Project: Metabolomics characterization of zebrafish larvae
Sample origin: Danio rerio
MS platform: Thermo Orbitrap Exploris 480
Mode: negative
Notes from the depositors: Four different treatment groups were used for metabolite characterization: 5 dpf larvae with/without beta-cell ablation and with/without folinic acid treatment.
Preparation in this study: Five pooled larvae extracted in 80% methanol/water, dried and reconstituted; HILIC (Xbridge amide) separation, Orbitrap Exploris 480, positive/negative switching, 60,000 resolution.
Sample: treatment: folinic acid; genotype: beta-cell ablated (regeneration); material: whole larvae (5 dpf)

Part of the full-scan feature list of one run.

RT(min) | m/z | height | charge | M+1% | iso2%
2.23 | 431.265 | 4.8e5 | 1 | 27 | -
2.23 | 305.249 | 4.0e5 | 1 | 29 | -
2.23 | 225.150 | 3.3e5 | - | - | -
2.23 | 164.074 | 3.2e5 | - | - | -
2.23 | 264.091 | 2.9e5 | - | - | -
2.23 | 207.139 | 2.7e5 | - | - | -
2.23 | 388.156 | 2.5e5 | - | - | -
2.23 | 227.129 | 2.4e5 | - | - | -
2.23 | 281.176 | 2.3e5 | - | - | -
2.23 | 403.066 | 2.1e5 | - | - | -
2.23 | 350.161 | 2.0e5 | - | - | -
2.23 | 297.207 | 1.6e5 | - | - | -
2.23 | 392.211 | 1.6e5 | - | - | -
2.23 | 389.160 | 1.4e5 | - | - | -
2.23 | 281.212 | 1.2e5 | - | - | -
2.23 | 153.982 | 1.1e5 | - | - | -
2.23 | 285.126 | 1.0e5 | - | - | -
2.23 | 519.203 | 9.7e4 | - | - | -
2.23 | 394.227 | 9.7e4 | - | - | -
2.23 | 285.171 | 8.7e4 | - | - | -
2.23 | 174.982 | 8.5e4 | - | - | -
2.23 | 341.233 | 6.8e4 | - | - | -
2.23 | 390.196 | 6.7e4 | - | - | -
2.23 | 244.985 | 6.4e4 | - | - | -
2.25 | 256.065 | 3.9e5 | - | - | -
2.25 | 324.254 | 2.5e5 | - | - | -
2.25 | 321.063 | 2.3e5 | - | - | -
2.25 | 630.486 | 2.2e5 | - | - | -
2.25 | 359.165 | 2.0e5 | - | - | -
2.25 | 215.165 | 2.0e5 | - | - | -
2.25 | 244.138 | 1.9e5 | - | - | -
2.25 | 504.178 | 1.8e5 | - | - | -
2.25 | 301.239 | 1.8e5 | - | - | -
2.25 | 365.270 | 1.6e5 | - | - | -
2.25 | 135.895 | 1.4e5 | - | - | -
2.25 | 299.186 | 1.1e5 | - | - | -
2.25 | 144.923 | 1.1e5 | - | - | -
2.25 | 484.237 | 1.1e5 | - | - | -
2.25 | 353.161 | 1.0e5 | - | - | -
2.25 | 253.181 | 9.1e4 | - | - | -
2.25 | 399.007 | 8.8e4 | - | - | -
2.25 | 369.192 | 8.5e4 | - | - | -
2.25 | 830.611 | 8.3e4 | - | - | -
2.25 | 181.025 | 7.1e4 | - | - | -
2.25 | 326.270 | 6.3e4 | - | - | -
2.26 | 271.228 | 6.5e5 | 1 | 19 | -
2.26 | 323.187 | 4.9e5 | - | - | -
2.26 | 307.155 | 1.8e5 | - | - | -
2.26 | 221.082 | 1.8e5 | - | - | -
2.26 | 339.181 | 1.7e5 | - | - | -
2.26 | 447.064 | 1.5e5 | - | - | -
2.26 | 366.156 | 1.2e5 | - | - | -
2.26 | 288.055 | 1.1e5 | - | - | -
2.26 | 386.177 | 9.3e4 | - | - | -
2.26 | 334.133 | 7.8e4 | - | - | -
2.26 | 289.181 | 6.6e4 | - | - | -
2.26 | 217.560 | 6.6e4 | - | - | -
2.26 | 137.986 | 6.3e4 | - | - | -
2.27 | 236.097 | 4.3e5 | - | - | -
2.27 | 197.097 | 3.3e5 | - | - | -
2.27 | 434.266 | 3.1e5 | - | - | -
2.27 | 284.195 | 2.4e5 | - | - | -
2.27 | 241.108 | 2.3e5 | - | - | -
2.27 | 295.155 | 2.3e5 | - | - | -
2.27 | 307.192 | 2.2e5 | - | - | -
2.27 | 440.211 | 1.9e5 | - | - | -
2.27 | 164.035 | 1.8e5 | - | - | -
2.27 | 132.827 | 1.8e5 | - | - | -
2.27 | 621.400 | 1.6e5 | - | - | -
2.27 | 80.002 | 1.2e5 | - | - | -
2.27 | 209.096 | 1.1e5 | - | - | -
2.27 | 416.138 | 9.7e4 | - | - | -
2.27 | 429.249 | 9.4e4 | - | - | -
2.27 | 210.150 | 8.8e4 | - | - | -
2.27 | 263.129 | 8.6e4 | - | - | -
2.27 | 77.015 | 8.6e4 | - | - | -
2.27 | 132.824 | 8.2e4 | - | - | -
2.27 | 311.150 | 7.0e4 | - | - | -
2.27 | 285.065 | 6.6e4 | - | - | -
2.27 | 237.150 | 6.4e4 | - | - | -
2.27 | 277.145 | 6.3e4 | - | - | -
2.28 | 315.197 | 3.9e5 | 1 | 22 | -
2.28 | 224.027 | 3.7e5 | - | - | -
2.28 | 279.160 | 3.3e5 | - | - | -
2.28 | 269.176 | 2.9e5 | - | - | -
2.28 | 366.193 | 2.4e5 | 1 | 30 | -
2.28 | 225.025 | 2.2e5 | - | - | -
2.28 | 317.212 | 2.0e5 | - | - | -
2.28 | 177.092 | 1.6e5 | - | - | -
2.28 | 263.165 | 1.3e5 | - | - | -
2.28 | 91.022 | 1.1e5 | - | - | -
2.28 | 305.125 | 8.6e4 | - | - | -
2.28 | 133.077 | 7.6e4 | - | - | -
2.29 | 241.057 | 6.6e5 | - | - | -
2.29 | 290.050 | 6.2e5 | - | - | -
2.29 | 233.155 | 5.6e5 | 1 | 17 | -
2.29 | 211.134 | 4.1e5 | - | - | -
2.29 | 115.004 | 2.5e5 | - | - | -
2.29 | 191.108 | 2.4e5 | - | - | -
2.29 | 293.049 | 2.4e5 | - | - | -
